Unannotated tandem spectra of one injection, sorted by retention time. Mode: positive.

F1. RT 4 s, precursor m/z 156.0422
mz 72.937 abund 59, mz 74.097 abund 16, mz 90.948 abund 22, mz 96.938 abund 4,
mz 102.948 abund 3, mz 108.958 abund 4, mz 113.964 abund 80, mz 115.964 abund 2,
mz 130.063 abund 10, mz 131.974 abund 44, mz 132.959 abund 10, mz 140.047 abund 3,
mz 156.042 abund 100

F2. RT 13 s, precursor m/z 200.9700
mz 84.960 abund 45, mz 98.975 abund 3, mz 102.970 abund 11, mz 116.987 abund 3,
mz 120.981 abund 5, mz 134.999 abund 20, mz 153.010 abund 11, mz 162.994 abund 23,
mz 172.978 abund 9, mz 190.989 abund 100, mz 191.990 abund 11, mz 200.973 abund 19

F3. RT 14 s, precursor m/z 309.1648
mz 86.909 abund 14, mz 98.975 abund 39, mz 104.992 abund 13, mz 116.986 abund 22,
mz 146.996 abund 6, mz 158.997 abund 100, mz 170.997 abund 29, mz 172.908 abund 8,
mz 177.007 abund 79, mz 189.007 abund 29, mz 219.018 abund 36, mz 228.058 abund 7,
mz 266.891 abund 14, mz 293.089 abund 25

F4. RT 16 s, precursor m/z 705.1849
mz 85.029 abund 19, mz 161.028 abund 9, mz 182.034 abund 21, mz 191.039 abund 28,
mz 200.044 abund 19, mz 272.065 abund 38, mz 281.071 abund 30, mz 321.051 abund 11,
mz 362.097 abund 100, mz 363.099 abund 8, mz 423.080 abund 43, mz 485.305 abund 24,
mz 543.130 abund 24, mz 705.188 abund 50

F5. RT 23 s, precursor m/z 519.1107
mz 73.029 abund 6, mz 84.081 abund 6, mz 85.028 abund 8, mz 97.029 abund 6,
mz 129.102 abund 9, mz 151.088 abund 6, mz 219.018 abund 7, mz 237.029 abund 11,
mz 325.025 abund 9, mz 358.278 abund 6, mz 375.062 abund 13, mz 447.350 abund 7,
mz 485.304 abund 10, mz 519.109 abund 100

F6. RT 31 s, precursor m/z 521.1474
mz 56.920 abund 5, mz 70.065 abund 8, mz 76.007 abund 6, mz 86.097 abund 7,
mz 99.933 abund 7, mz 166.800 abund 8, mz 175.163 abund 7, mz 213.037 abund 8,
mz 339.705 abund 8, mz 390.833 abund 8, mz 521.149 abund 100

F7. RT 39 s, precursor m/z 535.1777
mz 51.218 abund 4, mz 70.524 abund 6, mz 81.363 abund 6, mz 114.102 abund 10,
mz 120.233 abund 6, mz 134.385 abund 6, mz 154.451 abund 6, mz 175.037 abund 27,
mz 175.729 abund 6, mz 178.479 abund 5, mz 535.179 abund 100

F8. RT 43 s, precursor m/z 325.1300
mz 53.038 abund 4, mz 63.028 abund 5, mz 70.066 abund 8, mz 72.081 abund 5,
mz 85.029 abund 6, mz 101.970 abund 6, mz 129.052 abund 6, mz 142.050 abund 5,
mz 174.018 abund 5, mz 293.064 abund 9, mz 320.206 abund 6, mz 325.127 abund 100

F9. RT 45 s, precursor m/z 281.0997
mz 85.029 abund 3, mz 87.044 abund 3, mz 123.044 abund 3, mz 136.062 abund 3,
mz 137.059 abund 3, mz 175.880 abund 2, mz 181.050 abund 4, mz 186.969 abund 3,
mz 192.141 abund 2, mz 197.831 abund 2, mz 221.080 abund 3, mz 251.092 abund 6,
mz 264.123 abund 3, mz 281.100 abund 100

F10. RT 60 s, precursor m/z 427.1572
mz 189.053 abund 30, mz 262.078 abund 14, mz 265.106 abund 100

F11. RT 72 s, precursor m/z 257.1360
mz 140.069 abund 33, mz 153.091 abund 3, mz 239.126 abund 10, mz 257.136 abund 100

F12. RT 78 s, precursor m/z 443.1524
mz 56.031 abund 4, mz 84.082 abund 5, mz 153.818 abund 5, mz 206.055 abund 26,
mz 443.154 abund 100

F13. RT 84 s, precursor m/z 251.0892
mz 57.045 abund 5, mz 205.050 abund 9, mz 233.079 abund 6, mz 251.089 abund 100

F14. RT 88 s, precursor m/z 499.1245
mz 53.073 abund 5, mz 191.990 abund 7, mz 275.073 abund 54, mz 293.083 abund 99,
mz 319.064 abund 8, mz 337.072 abund 67, mz 379.084 abund 100, mz 391.087 abund 12

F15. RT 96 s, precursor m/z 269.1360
mz 95.049 abund 5, mz 110.896 abund 5, mz 121.066 abund 6, mz 165.898 abund 4,
mz 183.007 abund 5, mz 184.963 abund 4, mz 190.151 abund 5, mz 237.270 abund 5,
mz 245.884 abund 5, mz 251.020 abund 5, mz 251.127 abund 9, mz 269.136 abund 100

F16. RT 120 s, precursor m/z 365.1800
mz 70.066 abund 4, mz 125.060 abund 3, mz 153.056 abund 5, mz 185.082 abund 20,
mz 319.121 abund 3, mz 347.125 abund 4, mz 347.168 abund 100, mz 347.207 abund 4,
mz 348.172 abund 4, mz 365.179 abund 77

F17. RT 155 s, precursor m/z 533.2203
mz 70.065 abund 11, mz 79.055 abund 5, mz 86.097 abund 10, mz 89.032 abund 5,
mz 157.933 abund 5, mz 174.219 abund 5, mz 232.786 abund 5, mz 473.145 abund 18,
mz 533.222 abund 100

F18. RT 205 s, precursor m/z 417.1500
mz 145.065 abund 5, mz 167.070 abund 100, mz 168.074 abund 4, mz 173.060 abund 24,
mz 181.050 abund 20, mz 205.086 abund 5, mz 233.081 abund 9, mz 235.097 abund 4,
mz 387.145 abund 10, mz 417.154 abund 17

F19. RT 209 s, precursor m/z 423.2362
mz 70.066 abund 11, mz 72.081 abund 4, mz 84.081 abund 5, mz 86.097 abund 4,
mz 89.060 abund 6, mz 99.044 abund 5, mz 101.060 abund 4, mz 107.085 abund 5,
mz 109.064 abund 4, mz 125.097 abund 4, mz 137.095 abund 4, mz 167.070 abund 5,
mz 282.018 abund 3, mz 423.242 abund 100

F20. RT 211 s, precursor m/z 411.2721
mz 59.050 abund 70, mz 70.065 abund 100, mz 95.086 abund 71, mz 97.065 abund 66,
mz 99.044 abund 79, mz 105.070 abund 73, mz 107.086 abund 69, mz 109.065 abund 72,
mz 121.065 abund 71, mz 123.080 abund 70, mz 125.096 abund 88, mz 127.112 abund 78,
mz 133.101 abund 76, mz 207.138 abund 65

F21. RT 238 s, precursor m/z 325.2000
mz 71.086 abund 9, mz 81.070 abund 14, mz 95.049 abund 9, mz 95.086 abund 16,
mz 99.081 abund 6, mz 107.086 abund 6, mz 109.101 abund 10, mz 123.080 abund 12,
mz 125.096 abund 10, mz 127.112 abund 9, mz 137.096 abund 8, mz 177.055 abund 21,
mz 307.191 abund 11, mz 325.198 abund 100

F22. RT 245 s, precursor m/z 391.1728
mz 95.086 abund 1, mz 99.044 abund 1, mz 107.085 abund 1, mz 123.080 abund 1,
mz 127.112 abund 1, mz 373.196 abund 1, mz 391.171 abund 100

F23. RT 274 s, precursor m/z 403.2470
mz 81.070 abund 7, mz 83.086 abund 8, mz 93.070 abund 9, mz 95.086 abund 10,
mz 105.034 abund 11, mz 109.065 abund 11, mz 121.101 abund 7, mz 125.059 abund 8,
mz 133.102 abund 7, mz 135.081 abund 7, mz 149.060 abund 8, mz 303.828 abund 6,
mz 385.239 abund 10, mz 403.253 abund 100

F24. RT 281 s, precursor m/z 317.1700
mz 81.070 abund 5, mz 93.070 abund 3, mz 95.086 abund 6, mz 105.034 abund 6,
mz 107.086 abund 3, mz 121.101 abund 3, mz 133.101 abund 5, mz 135.080 abund 4,
mz 135.117 abund 3, mz 163.075 abund 5, mz 163.112 abund 4, mz 189.127 abund 4,
mz 299.200 abund 6, mz 317.173 abund 100

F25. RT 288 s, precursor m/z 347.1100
mz 81.070 abund 2, mz 95.085 abund 2, mz 99.044 abund 2, mz 105.034 abund 3,
mz 107.085 abund 2, mz 109.065 abund 2, mz 109.102 abund 2, mz 121.101 abund 2,
mz 123.117 abund 2, mz 125.096 abund 2, mz 135.081 abund 2, mz 145.102 abund 2,
mz 175.112 abund 2, mz 347.111 abund 100

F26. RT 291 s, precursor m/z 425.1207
mz 59.050 abund 3, mz 69.070 abund 3, mz 81.070 abund 2, mz 83.049 abund 2,
mz 93.070 abund 3, mz 95.085 abund 2, mz 99.044 abund 3, mz 107.086 abund 4,
mz 111.081 abund 2, mz 135.117 abund 3, mz 145.101 abund 3, mz 149.096 abund 3,
mz 163.112 abund 3, mz 425.121 abund 100

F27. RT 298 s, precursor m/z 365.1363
mz 57.071 abund 3, mz 81.070 abund 5, mz 95.086 abund 6, mz 105.070 abund 3,
mz 107.086 abund 6, mz 109.102 abund 3, mz 123.042 abund 6, mz 123.081 abund 3,
mz 133.101 abund 5, mz 135.117 abund 3, mz 147.118 abund 3, mz 159.117 abund 4,
mz 249.052 abund 3, mz 365.137 abund 100

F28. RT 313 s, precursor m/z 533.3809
mz 79.054 abund 3, mz 89.060 abund 4, mz 90.008 abund 3, mz 93.070 abund 3,
mz 97.065 abund 4, mz 105.034 abund 3, mz 105.070 abund 3, mz 207.259 abund 4,
mz 278.186 abund 3, mz 380.316 abund 4, mz 391.207 abund 4, mz 417.229 abund 3,
mz 454.948 abund 3, mz 533.384 abund 100

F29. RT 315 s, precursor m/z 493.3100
mz 71.049 abund 75, mz 81.070 abund 100, mz 89.060 abund 86, mz 93.070 abund 87,
mz 95.085 abund 68, mz 99.045 abund 54, mz 105.034 abund 90, mz 111.081 abund 49,
mz 123.117 abund 50, mz 125.097 abund 60, mz 133.102 abund 51, mz 145.101 abund 55,
mz 165.092 abund 59, mz 173.133 abund 54

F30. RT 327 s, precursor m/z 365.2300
mz 67.055 abund 4, mz 69.070 abund 4, mz 81.071 abund 4, mz 95.086 abund 5,
mz 105.070 abund 3, mz 107.086 abund 5, mz 109.101 abund 4, mz 119.085 abund 4,
mz 127.112 abund 3, mz 133.102 abund 4, mz 137.989 abund 3, mz 149.060 abund 3,
mz 163.050 abund 4, mz 365.231 abund 100

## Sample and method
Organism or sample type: Homo sapiens
Mass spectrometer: Q Exactive
Study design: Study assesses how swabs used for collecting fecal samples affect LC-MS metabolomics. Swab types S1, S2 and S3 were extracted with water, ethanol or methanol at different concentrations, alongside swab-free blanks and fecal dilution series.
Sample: material: feces; swab type: S2; extract: 100% water; method: C18 RP-UHPLC Q Exactive positive
Dataset: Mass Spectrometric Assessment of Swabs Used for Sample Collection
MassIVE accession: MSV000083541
